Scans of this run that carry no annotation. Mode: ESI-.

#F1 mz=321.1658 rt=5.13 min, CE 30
60.992; 275
74.024; 511
100.016; 418
101.023; 133
126.087; 49
156.068; 165
185.094; 180
200.088; 373
201.123; 312
229.119; 999

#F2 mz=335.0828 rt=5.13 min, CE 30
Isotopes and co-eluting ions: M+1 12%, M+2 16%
71.013; 42
125.026; 281
275.065; 999

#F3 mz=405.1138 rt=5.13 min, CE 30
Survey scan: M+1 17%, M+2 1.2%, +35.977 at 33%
89.025; 43
111.020; 999

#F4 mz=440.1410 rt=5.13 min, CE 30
266.150; 647
278.088; 662
350.111; 594
380.101; 310
380.120; 310
440.141; 999

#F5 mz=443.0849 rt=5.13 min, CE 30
111.020; 638
139.090; 143
145.068; 146
189.088; 999

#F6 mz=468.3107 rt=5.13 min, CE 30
61.989; 999
242.145; 56
468.317; 158

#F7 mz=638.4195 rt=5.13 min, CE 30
263.066; 78
638.418; 999

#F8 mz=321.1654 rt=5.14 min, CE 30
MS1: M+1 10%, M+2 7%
60.994; 537
74.024; 592
100.013; 275
101.023; 249
112.077; 320
126.094; 247
156.062; 275
200.096; 233
215.140; 323
229.119; 999

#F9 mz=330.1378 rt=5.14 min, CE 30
99.020; 610
131.081; 468
170.093; 999
183.115; 276
183.121; 622
183.128; 276

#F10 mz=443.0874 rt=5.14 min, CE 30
111.017; 408
189.088; 999
383.116; 759

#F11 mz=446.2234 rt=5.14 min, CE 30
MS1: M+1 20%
105.029; 303
130.064; 202
372.189; 570
372.222; 456
386.186; 349
386.210; 465
402.185; 237
416.210; 241
446.225; 999

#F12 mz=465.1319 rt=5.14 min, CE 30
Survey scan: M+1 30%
111.019; 999
114.059; 50
140.034; 83
358.174; 111
405.113; 141

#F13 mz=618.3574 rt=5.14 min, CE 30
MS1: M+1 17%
372.224; 28
616.403; 7
618.352; 999

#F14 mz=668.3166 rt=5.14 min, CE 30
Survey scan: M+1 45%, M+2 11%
503.240; 21
668.315; 999

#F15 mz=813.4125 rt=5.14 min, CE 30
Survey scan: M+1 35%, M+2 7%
668.337; 7
769.377; 60
769.412; 8
810.833; 74
813.415; 999

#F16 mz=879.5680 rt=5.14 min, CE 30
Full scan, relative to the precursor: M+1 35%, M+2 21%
879.416; 22
879.470; 61
879.562; 999
879.621; 144

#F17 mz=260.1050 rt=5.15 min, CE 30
61.987; 695
126.053; 661
128.074; 999
218.098; 869

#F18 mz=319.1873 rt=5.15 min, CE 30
59.014; 338
157.138; 44
183.110; 134
201.122; 999
245.141; 50
245.152; 117

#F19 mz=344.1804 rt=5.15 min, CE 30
61.987; 256
116.067; 437
133.016; 655
150.046; 497
166.086; 784
202.028; 692
247.140; 255
309.163; 999

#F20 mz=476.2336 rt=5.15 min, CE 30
61.988; 95
372.179; 999
384.195; 449
402.185; 145
402.205; 821
432.212; 726
446.189; 254
446.226; 102
476.230; 342

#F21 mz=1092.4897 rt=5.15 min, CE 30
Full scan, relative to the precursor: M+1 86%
1092.447; 200
1092.508; 999
1092.621; 17

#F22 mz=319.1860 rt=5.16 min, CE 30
59.014; 211
74.026; 93
157.134; 131
183.116; 49
201.124; 999
245.148; 174

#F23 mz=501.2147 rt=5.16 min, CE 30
125.027; 51
129.105; 52
148.040; 55
148.049; 55
149.045; 37
173.090; 80
295.138; 156
411.143; 184
413.252; 61
483.256; 133
484.179; 133
501.221; 999

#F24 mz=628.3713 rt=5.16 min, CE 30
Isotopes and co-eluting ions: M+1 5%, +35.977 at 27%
186.093; 23
443.261; 401
444.286; 98
515.344; 58
584.305; 20
584.354; 215
584.388; 41
598.394; 62
610.369; 125
628.369; 999

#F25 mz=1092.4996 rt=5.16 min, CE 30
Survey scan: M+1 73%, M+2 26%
1092.505; 999
1092.567; 36

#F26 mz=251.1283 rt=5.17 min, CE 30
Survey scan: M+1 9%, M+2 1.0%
61.990; 999

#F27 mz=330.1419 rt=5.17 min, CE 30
42.001; 354
61.988; 322
99.018; 272
156.029; 512
169.106; 178
170.093; 534
173.097; 899
183.125; 554
214.079; 999

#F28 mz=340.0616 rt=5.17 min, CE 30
41.999; 73
248.974; 999
248.989; 358

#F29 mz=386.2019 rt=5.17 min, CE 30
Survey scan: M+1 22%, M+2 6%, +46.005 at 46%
61.992; 105
88.038; 250
142.986; 239
144.088; 999

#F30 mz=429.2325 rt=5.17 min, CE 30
61.988; 999
394.198; 131

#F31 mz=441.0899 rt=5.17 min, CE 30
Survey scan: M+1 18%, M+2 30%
111.010; 160
111.020; 999
261.080; 613
265.145; 247
279.079; 127
279.091; 253
351.104; 284
405.110; 458

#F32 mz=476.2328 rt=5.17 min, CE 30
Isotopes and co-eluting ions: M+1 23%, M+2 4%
61.991; 48
145.060; 59
156.077; 121
174.089; 72
345.172; 113
372.186; 739
375.200; 47
384.170; 131
402.198; 999
414.195; 99
416.212; 74
428.219; 101
432.210; 354
446.210; 257

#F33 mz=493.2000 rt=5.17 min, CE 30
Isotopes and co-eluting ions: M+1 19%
351.061; 383
384.174; 321
419.203; 419
463.191; 572
463.215; 88
493.199; 999

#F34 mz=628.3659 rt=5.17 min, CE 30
443.261; 999
443.289; 207
515.327; 223
584.361; 395
598.338; 320
610.340; 323

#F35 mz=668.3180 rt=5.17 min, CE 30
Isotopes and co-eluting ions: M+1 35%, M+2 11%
503.231; 12
668.322; 999

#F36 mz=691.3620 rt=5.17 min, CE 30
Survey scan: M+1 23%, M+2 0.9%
61.988; 379
628.365; 999
668.302; 343

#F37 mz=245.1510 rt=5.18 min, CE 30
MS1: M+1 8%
74.025; 497
116.949; 999
225.255; 520
226.065; 695
227.008; 870
227.216; 696

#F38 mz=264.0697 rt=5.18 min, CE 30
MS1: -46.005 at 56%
59.014; 999
89.024; 350
150.033; 607
150.052; 607

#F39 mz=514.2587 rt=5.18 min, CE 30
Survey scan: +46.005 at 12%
195.079; 14
254.129; 12
272.127; 25
272.139; 17
329.156; 14
329.174; 14
383.161; 7
386.192; 25
422.137; 36
451.201; 16
479.249; 83
514.260; 999

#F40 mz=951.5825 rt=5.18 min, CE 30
951.523; 107
951.591; 999

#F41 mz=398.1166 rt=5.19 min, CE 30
61.988; 546
144.032; 999

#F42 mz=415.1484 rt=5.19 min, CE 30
113.018; 98
126.024; 76
127.034; 42
139.031; 59
182.058; 62
197.083; 999
222.056; 69
223.064; 59
237.080; 121
241.076; 44
337.091; 72
397.114; 52

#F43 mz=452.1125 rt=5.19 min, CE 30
94.030; 999
154.040; 68
171.073; 128

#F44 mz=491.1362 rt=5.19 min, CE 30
61.988; 999

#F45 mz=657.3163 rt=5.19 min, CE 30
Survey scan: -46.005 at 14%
582.265; 100
639.290; 140
657.314; 999

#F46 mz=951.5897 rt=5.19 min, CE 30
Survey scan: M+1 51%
951.369; 17
951.460; 50
951.589; 999

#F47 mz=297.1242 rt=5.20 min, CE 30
57.034; 158
59.017; 723
171.122; 274
251.131; 663
253.127; 999

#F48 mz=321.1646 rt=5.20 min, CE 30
41.999; 232
59.015; 275
60.996; 653
61.989; 94
100.015; 120
101.020; 120
156.066; 299
231.046; 999

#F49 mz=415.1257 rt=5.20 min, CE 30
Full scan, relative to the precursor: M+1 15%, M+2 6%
113.018; 117
126.025; 45
139.032; 107
182.066; 64
197.085; 999
222.056; 54
223.066; 102
237.079; 137
241.078; 59
365.089; 76
383.100; 56

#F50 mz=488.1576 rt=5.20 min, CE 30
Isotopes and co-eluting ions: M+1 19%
134.047; 999
428.135; 100

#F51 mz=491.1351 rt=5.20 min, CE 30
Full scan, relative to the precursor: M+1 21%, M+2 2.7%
61.988; 999

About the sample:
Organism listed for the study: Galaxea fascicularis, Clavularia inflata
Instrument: ABI Sciex 6600 TripleTOF
Study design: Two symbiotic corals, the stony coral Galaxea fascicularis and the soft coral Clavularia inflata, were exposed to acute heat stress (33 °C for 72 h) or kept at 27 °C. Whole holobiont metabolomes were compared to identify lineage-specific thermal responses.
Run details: time: 72 h; treatment: heat stress (33 °C); material: whole coral holobiont; method: HILIC, negative mode; chromatography: HILIC; ACQUITY UPLC BEH Amide (100 x 2.1mm,1.7um)
Data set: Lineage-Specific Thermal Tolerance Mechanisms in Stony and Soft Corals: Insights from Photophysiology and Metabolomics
